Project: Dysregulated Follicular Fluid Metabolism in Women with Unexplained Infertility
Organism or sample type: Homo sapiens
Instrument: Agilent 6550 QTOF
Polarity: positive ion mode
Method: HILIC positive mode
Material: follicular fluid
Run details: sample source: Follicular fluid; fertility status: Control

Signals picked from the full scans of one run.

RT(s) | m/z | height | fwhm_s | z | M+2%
310 | 439.2906 | 3.2e3 | 38 | - | -
310 | 453.7952 | 3.0e3 | 35 | - | -
314 | 241.1577 | 7.7e3 | 23 | - | -
314 | 420.2737 | 5.0e3 | 46 | - | -
314 | 375.7532 | 4.6e3 | 53 | - | -
314 | 188.1374 | 3.8e3 | 38 | - | -
314 | 333.1798 | 3.4e3 | 44 | - | -
314 | 448.7922 | 3.4e3 | 27 | - | -
319 | 480.3053 | 1.1e4 | 24 | - | -
319 | 726.3529 | 1.0e4 | 23 | 1 | -
319 | 170.1272 | 5.5e3 | 46 | - | -
319 | 130.0855 | 5.0e3 | 16 | - | -
319 | 346.2298 | 4.1e3 | 38 | - | -
319 | 492.2453 | 3.8e3 | 27 | - | -
319 | 307.1658 | 3.5e3 | 41 | - | -
319 | 383.7523 | 3.4e3 | 35 | - | -
319 | 487.2347 | 2.7e3 | 16 | - | -
319 | 550.3495 | 2.7e3 | 16 | - | -
323 | 159.0456 | 1.2e4 | 38 | - | -
323 | 352.1870 | 1.1e4 | 46 | - | -
323 | 240.1244 | 1.1e4 | 43 | - | -
323 | 423.2240 | 1.0e4 | 46 | - | -
323 | 160.1067 | 9.0e3 | 38 | - | -
323 | 224.1296 | 6.5e3 | 46 | - | -
323 | 432.1489 | 5.5e3 | 16 | - | -
323 | 137.0251 | 5.0e3 | 38 | - | -
323 | 155.0803 | 4.4e3 | 38 | - | -
323 | 149.0235 | 4.1e3 | 38 | - | -
323 | 399.2670 | 3.9e3 | 43 | - | -
323 | 291.1339 | 3.8e3 | 38 | - | -
323 | 439.2189 | 3.8e3 | 41 | - | -
323 | 516.3212 | 3.5e3 | 27 | - | -
323 | 198.1220 | 3.5e3 | 31 | - | -
323 | 309.1819 | 3.1e3 | 35 | - | -
326 | 575.4961 | 1.1e4 | 17 | - | -
326 | 349.2360 | 4.6e3 | 47 | - | -
326 | 403.2719 | 3.9e3 | 76 | - | -
326 | 437.2401 | 3.6e3 | 40 | - | -
326 | 378.2517 | 3.5e3 | 16 | - | -
331 | 640.4143 | 1.0e4 | 37 | - | -
331 | 780.5418 | 9.0e3 | 68 | - | -
331 | 506.3376 | 7.2e3 | 34 | - | -
331 | 490.3053 | 6.5e3 | 57 | - | -
331 | 340.2344 | 6.4e3 | 48 | - | -
331 | 709.4715 | 5.3e3 | 34 | - | -
331 | 463.3071 | 5.2e3 | 48 | - | -
331 | 695.4549 | 5.1e3 | 34 | - | -
331 | 475.3052 | 5.1e3 | 60 | - | -
331 | 239.1470 | 4.2e3 | 83 | - | -
331 | 370.7586 | 3.3e3 | 16 | - | -
331 | 435.2905 | 3.1e3 | 20 | - | -
334 | 478.2847 | 8.6e3 | 34 | - | -
334 | 733.4354 | 8.6e3 | 26 | - | -
334 | 776.4755 | 8.3e3 | 26 | - | -
334 | 619.3562 | 6.7e3 | 26 | - | -
334 | 790.4881 | 5.6e3 | 22 | - | -
334 | 674.3951 | 5.3e3 | 22 | - | -
339 | 566.8828 | 1.0e4 | 18 | - | -
339 | 770.8440 | 7.6e3 | 18 | - | -
339 | 216.9204 | 4.7e3 | 22 | - | -
344 | 702.8570 | 9.7e3 | 18 | - | -
344 | 634.8718 | 9.0e3 | 18 | - | -
344 | 498.8968 | 8.8e3 | 18 | - | -
344 | 847.5173 | 3.3e3 | 18 | - | -
348 | 706.4395 | 6.2e3 | 26 | - | -
348 | 506.8208 | 3.0e3 | 18 | - | -
353 | 577.3776 | 1.2e4 | 42 | - | -
353 | 720.4764 | 1.1e4 | 29 | - | -
353 | 383.3190 | 9.8e3 | 29 | - | -
353 | 186.9104 | 9.3e3 | 33 | - | -
353 | 762.4919 | 6.9e3 | 29 | - | -
353 | 819.5154 | 5.9e3 | 26 | - | -
353 | 506.2781 | 4.0e3 | 37 | - | -
353 | 609.4570 | 3.7e3 | 29 | - | -
353 | 296.2510 | 3.6e3 | 22 | - | -
357 | 597.4569 | 1.2e4 | 17 | - | -
357 | 441.3369 | 1.0e4 | 17 | - | -
357 | 594.4042 | 9.6e3 | 29 | - | -
357 | 341.3096 | 9.5e3 | 29 | - | -
357 | 649.4348 | 9.4e3 | 29 | - | -
357 | 382.2526 | 8.8e3 | 45 | - | -
357 | 625.4483 | 8.6e3 | 17 | - | -
357 | 497.3969 | 8.4e3 | 21 | - | -
357 | 495.3807 | 7.6e3 | 21 | - | -
357 | 540.4390 | 7.4e3 | 17 | - | -
357 | 608.4161 | 7.0e3 | 29 | - | -
357 | 479.2987 | 7.0e3 | 89 | - | -
357 | 493.3196 | 6.9e3 | 37 | - | -
357 | 665.4443 | 6.9e3 | 42 | - | -
357 | 569.4638 | 6.8e3 | 17 | - | -
357 | 734.4957 | 6.3e3 | 29 | - | -
357 | 640.5002 | 6.1e3 | 17 | - | -
357 | 611.4742 | 5.7e3 | 21 | - | -
357 | 698.4950 | 5.6e3 | 17 | - | -
357 | 424.3452 | 5.2e3 | 29 | - | -
357 | 708.4779 | 5.2e3 | 72 | - | -
357 | 538.4218 | 5.1e3 | 17 | - | -
357 | 339.2091 | 5.1e3 | 33 | - | -
357 | 328.2346 | 4.9e3 | 22 | - | -
357 | 639.4573 | 4.6e3 | 29 | - | -
357 | 460.3111 | 4.4e3 | 17 | - | -
357 | 806.5538 | 4.3e3 | 30 | - | -
360 | 332.2739 | 1.1e4 | 26 | - | -
360 | 524.3627 | 9.0e3 | 55 | - | -
360 | 385.2686 | 7.9e3 | 36 | - | -
360 | 182.0880 | 7.5e3 | 44 | - | -
360 | 218.1967 | 6.3e3 | 30 | - | -
360 | 392.2791 | 5.3e3 | 26 | - | -
360 | 781.5430 | 5.3e3 | 38 | - | -
360 | 413.2924 | 5.2e3 | 38 | - | -
360 | 406.2778 | 5.0e3 | 24 | - | -
360 | 363.7539 | 4.9e3 | 15 | - | -
360 | 559.5100 | 4.8e3 | 31 | - | -
360 | 232.2113 | 4.4e3 | 22 | - | -
360 | 685.4324 | 4.3e3 | 33 | - | -
360 | 421.2917 | 3.6e3 | 30 | - | -
364 | 413.2637 | 6.5e3 | 26 | - | -
368 | 276.0873 | 8.9e3 | 50 | - | -
371 | 160.1058 | 1.2e4 | 76 | - | -
371 | 451.2248 | 9.6e3 | 14 | - | -
371 | 481.1643 | 8.9e3 | 17 | - | -
371 | 174.1219 | 8.9e3 | 76 | - | -
371 | 127.0854 | 8.7e3 | 30 | - | -
371 | 377.1387 | 8.2e3 | 17 | - | -
371 | 429.1186 | 7.2e3 | 27 | - | -
371 | 309.0949 | 4.9e3 | 14 | - | -
371 | 231.1439 | 4.7e3 | 34 | - | -
371 | 611.2843 | 4.0e3 | 14 | - | -
375 | 362.1713 | 1.1e4 | 46 | - | -
375 | 421.1655 | 8.7e3 | 20 | - | -
375 | 400.1418 | 7.2e3 | 20 | - | -
375 | 502.8203 | 6.7e3 | 30 | - | -
375 | 138.1010 | 6.3e3 | 84 | - | -
375 | 404.8439 | 6.1e3 | 27 | - | -
375 | 622.7777 | 6.0e3 | 23 | - | -
375 | 291.1352 | 5.8e3 | 79 | - | -
375 | 567.2605 | 5.4e3 | 14 | - | -
375 | 523.2331 | 5.3e3 | 17 | - | -
375 | 355.2438 | 5.1e3 | 23 | - | -
375 | 443.2082 | 5.1e3 | 20 | - | -
375 | 317.1113 | 4.6e3 | 18 | - | -
375 | 215.1468 | 4.4e3 | 27 | - | -
375 | 245.1578 | 3.7e3 | 14 | - | -
378 | 348.1555 | 1.1e4 | 50 | - | -
378 | 641.2936 | 1.0e4 | 13 | - | -
378 | 268.1737 | 9.7e3 | 113 | - | -
378 | 403.1971 | 8.2e3 | 34 | - | -
378 | 685.3202 | 6.1e3 | 17 | - | -
378 | 142.9464 | 5.9e3 | 73 | - | -
378 | 289.2320 | 5.8e3 | 24 | - | -
378 | 518.2745 | 5.7e3 | 45 | - | -
378 | 469.3180 | 5.0e3 | 20 | - | -
378 | 141.1009 | 4.6e3 | 30 | - | -
378 | 520.3300 | 4.3e3 | 38 | - | -
378 | 300.2012 | 3.9e3 | 20 | - | -
378 | 284.1678 | 3.9e3 | 206 | - | -
378 | 280.1733 | 3.8e3 | 23 | - | -
378 | 284.8861 | 3.8e3 | 27 | - | -
381 | 258.1895 | 1.2e4 | 16 | - | -
381 | 563.2838 | 1.1e4 | 19 | - | -
381 | 437.2016 | 1.1e4 | 30 | - | -
381 | 606.3266 | 1.1e4 | 19 | - | -
381 | 380.2557 | 1.1e4 | 16 | - | -
381 | 406.2441 | 1.1e4 | 19 | - | -
381 | 158.1264 | 1.1e4 | 23 | - | -
381 | 419.2288 | 1.1e4 | 30 | - | -
381 | 284.2082 | 1.0e4 | 23 | - | -
381 | 234.0751 | 1.0e4 | 23 | - | -
381 | 388.2621 | 1.0e4 | 13 | - | -
381 | 370.2521 | 1.0e4 | 16 | - | -
381 | 201.1691 | 9.9e3 | 27 | - | -
381 | 301.2322 | 9.8e3 | 13 | - | -
381 | 504.2510 | 9.8e3 | 19 | - | -
381 | 549.2666 | 9.8e3 | 13 | - | -
381 | 183.1589 | 9.3e3 | 31 | - | -
381 | 272.2057 | 9.3e3 | 20 | - | -
381 | 111.0904 | 9.1e3 | 42 | - | -
381 | 285.2369 | 9.1e3 | 41 | - | -
381 | 353.2247 | 8.9e3 | 23 | - | -
381 | 367.2030 | 8.7e3 | 38 | - | -
381 | 506.2694 | 8.7e3 | 19 | - | -
381 | 439.3069 | 8.6e3 | 53 | - | -
381 | 329.2267 | 8.6e3 | 13 | - | -
381 | 156.1481 | 8.5e3 | 13 | - | -
381 | 386.2833 | 8.5e3 | 9 | - | -
381 | 490.2292 | 8.4e3 | 19 | - | -
381 | 576.3127 | 8.3e3 | 16 | - | -
381 | 382.2018 | 8.2e3 | 20 | - | -
381 | 474.2342 | 8.0e3 | 16 | - | -
381 | 343.2422 | 8.0e3 | 20 | - | -
381 | 360.2676 | 7.9e3 | 16 | - | -
381 | 402.2771 | 7.8e3 | 13 | - | -
381 | 372.2678 | 7.8e3 | 13 | - | -
381 | 295.2210 | 7.7e3 | 13 | - | -
381 | 252.1772 | 7.6e3 | 36 | - | -
381 | 396.2671 | 7.6e3 | 26 | - | -
381 | 398.2835 | 7.4e3 | 20 | - | -
381 | 431.1893 | 7.4e3 | 27 | - | -
381 | 274.1853 | 7.1e3 | 23 | - | -
381 | 366.2566 | 6.9e3 | 13 | - | -
